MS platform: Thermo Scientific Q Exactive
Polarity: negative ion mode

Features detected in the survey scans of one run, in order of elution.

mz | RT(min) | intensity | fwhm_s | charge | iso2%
219.940 | 5.06 | 1.3e4 | 16 | - | -
256.913 | 5.06 | 1.2e4 | 10 | - | -
319.900 | 5.06 | 1.1e4 | 10 | - | -
193.087 | 5.06 | 1.0e4 | 15 | - | -
139.023 | 5.09 | 4.0e4 | 285 | - | -
241.002 | 5.09 | 2.6e4 | 170 | - | -
279.961 | 5.09 | 1.6e4 | 104 | - | -
214.190 | 5.09 | 1.2e4 | 12 | - | -
397.227 | 5.09 | 1.1e4 | 12 | - | -
164.978 | 5.11 | 1.4e4 | 55 | - | -
137.061 | 5.11 | 1.2e4 | 22 | - | -
177.056 | 5.11 | 1.1e4 | 19 | - | -
307.969 | 5.14 | 1.8e4 | 146 | - | -
136.892 | 5.14 | 1.3e4 | 18 | - | -
195.139 | 5.14 | 1.3e4 | 70 | - | -
126.020 | 5.14 | 1.0e4 | 12 | - | -
403.307 | 5.16 | 1.1e4 | 18 | - | -
178.051 | 5.16 | 1.1e4 | 31 | - | -
148.970 | 5.16 | 1.1e4 | 9 | - | -
416.022 | 5.16 | 1.0e4 | 6 | - | -
320.896 | 5.19 | 4.3e4 | 176 | - | -
118.918 | 5.19 | 3.9e4 | 146 | - | -
277.932 | 5.19 | 1.7e4 | 110 | - | -
186.158 | 5.19 | 1.4e4 | 24 | - | -
144.965 | 5.19 | 1.2e4 | 9 | - | -
253.093 | 5.19 | 1.1e4 | 28 | - | -
249.956 | 5.19 | 1.1e4 | 12 | - | -
147.022 | 5.19 | 1.1e4 | 9 | - | -
186.959 | 5.21 | 1.6e4 | 136 | - | -
151.051 | 5.21 | 1.1e4 | 15 | - | -
218.976 | 5.24 | 1.7e4 | 149 | - | -
321.211 | 5.24 | 1.5e4 | 93 | - | -
138.067 | 5.24 | 1.4e4 | 22 | - | -
157.976 | 5.24 | 1.1e4 | 13 | - | -
117.004 | 5.26 | 2.4e4 | 161 | - | -
234.981 | 5.26 | 1.2e4 | 43 | - | -
176.976 | 5.26 | 1.2e4 | 10 | - | -
119.061 | 5.29 | 9.9e3 | 13 | - | -
122.036 | 5.31 | 1.4e4 | 48 | - | -
147.093 | 5.31 | 1.3e4 | 43 | - | -
193.087 | 5.31 | 1.2e4 | 12 | - | -
214.190 | 5.31 | 1.2e4 | 9 | - | -
313.239 | 5.31 | 1.1e4 | 18 | - | -
146.909 | 5.31 | 1.1e4 | 52 | - | -
112.004 | 5.31 | 1.1e4 | 25 | - | -
260.929 | 5.31 | 1.0e4 | 13 | - | -
222.077 | 5.34 | 1.3e4 | 37 | - | -
299.947 | 5.34 | 1.2e4 | 12 | - | -
270.216 | 5.34 | 1.1e4 | 13 | - | -
170.028 | 5.36 | 1.4e4 | 55 | - | -
182.046 | 5.36 | 1.2e4 | 54 | - | -
195.139 | 5.39 | 1.4e4 | 49 | - | -
153.031 | 5.39 | 1.4e4 | 97 | - | -
141.031 | 5.39 | 1.3e4 | 15 | - | -
303.997 | 5.41 | 1.5e4 | 73 | - | -
197.155 | 5.41 | 1.5e4 | 88 | - | -
283.192 | 5.41 | 1.2e4 | 15 | - | -
126.996 | 5.44 | 1.8e4 | 120 | - | -
76.948 | 5.44 | 9.8e3 | 15 | - | -
199.954 | 5.46 | 9.2e3 | 7 | - | -
142.012 | 5.49 | 1.2e4 | 24 | - | -
185.028 | 5.49 | 1.2e4 | 25 | - | -
381.374 | 5.51 | 2.6e4 | 121 | - | -
368.362 | 5.54 | 1.6e4 | 103 | - | -
225.911 | 5.54 | 1.3e4 | 21 | - | -
289.087 | 5.54 | 9.9e3 | 9 | - | -
380.906 | 5.56 | 1.9e4 | 133 | - | -
114.936 | 5.56 | 1.2e4 | 24 | - | -
342.903 | 5.56 | 1.2e4 | 34 | - | -
179.071 | 5.59 | 1.3e4 | 46 | - | -
138.013 | 5.59 | 1.1e4 | 16 | - | -
133.014 | 5.59 | 1.0e4 | 12 | - | -
220.936 | 5.61 | 4.3e4 | 179 | - | -
138.988 | 5.61 | 4.0e4 | 157 | - | -
113.036 | 5.61 | 3.7e4 | 233 | - | -
73.049 | 5.61 | 1.2e4 | 13 | - | -
307.078 | 5.63 | 1.8e4 | 125 | - | -
164.978 | 5.63 | 1.3e4 | 37 | - | -
83.050 | 5.63 | 1.2e4 | 34 | - | -
112.004 | 5.63 | 1.2e4 | 25 | - | -
298.247 | 5.63 | 1.2e4 | 10 | - | -
276.030 | 5.63 | 9.7e3 | 12 | - | -
302.928 | 5.66 | 2.8e4 | 131 | - | -
107.044 | 5.66 | 1.8e4 | 16 | - | -
295.192 | 5.66 | 1.6e4 | 136 | - | -
206.163 | 5.66 | 1.4e4 | 9 | - | -
138.067 | 5.66 | 1.3e4 | 10 | - | -
199.954 | 5.66 | 1.2e4 | 19 | - | -
219.940 | 5.66 | 1.1e4 | 13 | - | -
136.017 | 5.68 | 3.2e4 | 19 | - | -
165.019 | 5.68 | 1.2e4 | 6 | - | -
107.050 | 5.71 | 1.5e4 | 93 | - | -
121.041 | 5.71 | 1.1e4 | 12 | - | -
254.115 | 5.71 | 1.1e4 | 22 | - | -
140.963 | 5.73 | 2.7e4 | 40 | - | -
73.009 | 5.73 | 1.3e4 | 52 | - | -
214.190 | 5.76 | 1.4e4 | 31 | - | -
197.049 | 5.78 | 1.5e4 | 126 | - | -
295.264 | 5.78 | 1.3e4 | 13 | - | -
416.023 | 5.78 | 1.2e4 | 24 | - | -
179.071 | 5.78 | 1.2e4 | 6 | - | -
303.233 | 5.78 | 1.1e4 | 15 | - | -
141.012 | 5.81 | 5.2e4 | 139 | - | -
283.932 | 5.81 | 3.5e4 | 159 | - | -
88.049 | 5.81 | 2.6e4 | 230 | - | -
297.918 | 5.81 | 1.8e4 | 154 | - | -
256.913 | 5.81 | 1.5e4 | 19 | - | -
337.206 | 5.81 | 1.5e4 | 128 | - | -
107.025 | 5.81 | 1.4e4 | 40 | - | -
403.307 | 5.81 | 1.3e4 | 22 | - | -
383.317 | 5.81 | 1.1e4 | 24 | - | -
96.009 | 5.83 | 4.6e4 | 201 | - | -
223.020 | 5.83 | 1.2e4 | 22 | - | -
255.365 | 5.86 | 3.1e4 | 33 | - | -
141.071 | 5.86 | 2.7e4 | 9 | - | -
365.881 | 5.86 | 1.3e4 | 10 | - | -
324.910 | 5.86 | 1.1e4 | 30 | - | -
136.892 | 5.86 | 1.1e4 | 10 | - | -
367.358 | 5.88 | 5.2e4 | 121 | - | -
197.097 | 5.88 | 4.0e4 | 227 | - | -
459.327 | 5.88 | 3.0e4 | 124 | - | -
255.105 | 5.88 | 2.9e4 | 12 | - | -
216.881 | 5.88 | 1.4e4 | 55 | - | -
279.961 | 5.88 | 1.4e4 | 12 | - | -
325.312 | 5.88 | 1.3e4 | 28 | - | -
402.887 | 5.88 | 1.2e4 | 19 | - | -
274.130 | 5.88 | 1.2e4 | 16 | - | -
307.265 | 5.88 | 1.1e4 | 9 | - | -
80.965 | 5.91 | 3.8e4 | 118 | - | -
276.030 | 5.91 | 1.1e4 | 10 | - | -
239.202 | 5.93 | 4.4e4 | 121 | - | -
280.903 | 5.93 | 3.0e4 | 179 | - | -
129.031 | 5.93 | 1.3e4 | 60 | - | -
326.111 | 5.93 | 1.3e4 | 49 | - | -
73.049 | 5.93 | 1.3e4 | 24 | - | -
156.067 | 5.96 | 2.4e4 | 128 | - | -
213.964 | 5.96 | 2.1e4 | 116 | - | -
351.222 | 5.96 | 1.8e4 | 94 | - | -
147.028 | 5.96 | 1.2e4 | 64 | - | -
206.163 | 5.96 | 1.2e4 | 33 | - | -
253.145 | 5.96 | 1.1e4 | 6 | - | -
170.028 | 5.98 | 1.5e4 | 19 | - | -
122.036 | 5.98 | 1.2e4 | 18 | - | -
185.963 | 6.01 | 2.6e4 | 133 | - | -
100.040 | 6.01 | 2.1e4 | 183 | - | -
163.113 | 6.01 | 1.9e4 | 125 | - | -
148.970 | 6.01 | 1.2e4 | 21 | - | -
191.056 | 6.01 | 1.1e4 | 18 | - | -
300.939 | 6.03 | 1.6e4 | 70 | - | -
270.252 | 6.06 | 3.5e4 | 122 | - | -
97.041 | 6.06 | 2.2e4 | 192 | - | -
167.054 | 6.06 | 1.8e4 | 170 | - | -
165.019 | 6.06 | 1.8e4 | 39 | - | -
95.014 | 6.06 | 1.6e4 | 155 | - | -
199.007 | 6.06 | 1.6e4 | 118 | - | -
221.031 | 6.06 | 1.5e4 | 51 | - | -
133.992 | 6.06 | 1.5e4 | 118 | - | -
211.098 | 6.06 | 1.1e4 | 13 | - | -
146.909 | 6.06 | 1.1e4 | 54 | - | -
299.914 | 6.06 | 9.6e3 | 7 | - | -
225.186 | 6.08 | 4.3e4 | 116 | - | -
337.312 | 6.08 | 2.5e4 | 112 | - | -
178.051 | 6.08 | 1.3e4 | 39 | - | -
248.582 | 6.08 | 1.2e4 | 27 | - | -
397.333 | 6.11 | 1.8e4 | 89 | - | -
161.108 | 6.11 | 1.7e4 | 149 | - | -
133.066 | 6.11 | 1.2e4 | 37 | - | -
234.981 | 6.13 | 1.2e4 | 24 | - | -
226.120 | 6.16 | 1.5e4 | 88 | - | -
325.312 | 6.18 | 1.1e4 | 18 | - | -
134.036 | 6.21 | 2.0e4 | 180 | - | -
141.067 | 6.21 | 1.6e4 | 75 | - | -
180.992 | 6.21 | 1.6e4 | 113 | - | -
276.030 | 6.21 | 1.2e4 | 13 | - | -
255.103 | 6.23 | 3.7e4 | 60 | - | -
285.271 | 6.23 | 3.4e4 | 121 | - | -
93.009 | 6.23 | 1.4e4 | 40 | - | -
171.020 | 6.23 | 1.3e4 | 21 | - | -
182.046 | 6.23 | 1.3e4 | 15 | - | -
229.145 | 6.23 | 1.1e4 | 9 | - | -
91.030 | 6.26 | 4.8e4 | 95 | - | -
132.057 | 6.26 | 3.2e4 | 24 | - | -
148.052 | 6.26 | 1.3e4 | 49 | - | -
256.913 | 6.26 | 1.3e4 | 13 | - | -
141.071 | 6.28 | 3.0e4 | 25 | - | -
107.025 | 6.28 | 1.9e4 | 22 | - | -
107.050 | 6.28 | 1.5e4 | 57 | - | -
122.968 | 6.31 | 3.2e4 | 137 | - | -
155.083 | 6.31 | 2.3e4 | 122 | - | -
248.582 | 6.31 | 1.7e4 | 24 | - | -
289.087 | 6.31 | 1.3e4 | 15 | - | -
318.877 | 6.31 | 1.2e4 | 13 | - | -
313.079 | 6.33 | 1.8e4 | 133 | - | -
181.087 | 6.36 | 1.8e4 | 306 | - | -
425.364 | 6.36 | 1.4e4 | 57 | - | -
267.197 | 6.36 | 1.3e4 | 31 | - | -
277.181 | 6.36 | 1.1e4 | 16 | - | -
338.862 | 6.38 | 1.6e4 | 73 | - | -
684.588 | 6.38 | 1.2e4 | 12 | - | -
192.958 | 6.38 | 1.0e4 | 13 | - | -
